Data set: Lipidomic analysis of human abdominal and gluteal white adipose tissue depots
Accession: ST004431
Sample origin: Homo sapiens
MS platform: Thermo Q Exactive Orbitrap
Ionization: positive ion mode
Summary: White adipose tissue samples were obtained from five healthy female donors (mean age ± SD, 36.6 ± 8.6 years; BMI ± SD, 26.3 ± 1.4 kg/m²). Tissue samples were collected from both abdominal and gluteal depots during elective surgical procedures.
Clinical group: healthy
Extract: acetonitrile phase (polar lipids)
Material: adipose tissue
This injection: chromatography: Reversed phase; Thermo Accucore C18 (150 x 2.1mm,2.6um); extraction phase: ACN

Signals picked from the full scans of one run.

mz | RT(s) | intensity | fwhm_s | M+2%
371.8856 | 993 | 4.8e4 | 30 | -
264.9291 | 993 | 4.6e4 | 38 | -
267.1587 | 993 | 4.5e4 | 35 | -
476.9075 | 993 | 4.4e4 | 86 | -
294.2413 | 993 | 4.4e4 | 59 | -
460.2938 | 993 | 4.4e4 | 38 | -
710.6310 | 996 | 1.5e5 | 41 | -
715.5867 | 996 | 1.2e5 | 41 | -
672.5267 | 996 | 4.6e4 | 19 | -
538.5403 | 996 | 4.5e4 | 30 | -
698.5949 | 996 | 4.2e4 | 40 | -
647.5600 | 999 | 1.3e5 | 13 | -
895.7386 | 999 | 8.2e4 | 38 | -
553.3920 | 999 | 4.0e4 | 35 | -
890.7828 | 1001 | 9.6e4 | 51 | -
688.5232 | 1004 | 5.1e4 | 94 | -
562.8195 | 1004 | 4.5e4 | 30 | -
670.5638 | 1004 | 4.1e4 | 21 | -
762.6624 | 1007 | 1.1e5 | 35 | -
767.6183 | 1007 | 8.6e4 | 30 | -
363.2289 | 1007 | 4.4e4 | 48 | -
746.5664 | 1009 | 5.0e4 | 73 | -
848.7717 | 1009 | 4.8e4 | 32 | -
372.1671 | 1012 | 6.4e4 | 306 | -
492.8857 | 1012 | 4.7e4 | 19 | -
363.1724 | 1012 | 4.4e4 | 43 | -
421.8897 | 1012 | 4.4e4 | 59 | -
314.2779 | 1015 | 5.5e4 | 43 | -
575.8488 | 1015 | 5.3e4 | 64 | -
251.1642 | 1015 | 4.4e4 | 24 | -
565.6042 | 1017 | 2.1e5 | 16 | -
587.5862 | 1017 | 9.1e4 | 11 | -
255.9787 | 1017 | 5.3e4 | 101 | -
532.8833 | 1017 | 5.2e4 | 104 | -
582.8643 | 1020 | 5.6e4 | 113 | -
504.3216 | 1020 | 4.8e4 | 51 | -
328.2570 | 1020 | 4.6e4 | 46 | -
737.5754 | 1023 | 2.0e5 | 13 | -
732.6189 | 1023 | 1.6e5 | 16 | -
650.6465 | 1023 | 1.3e5 | 13 | -
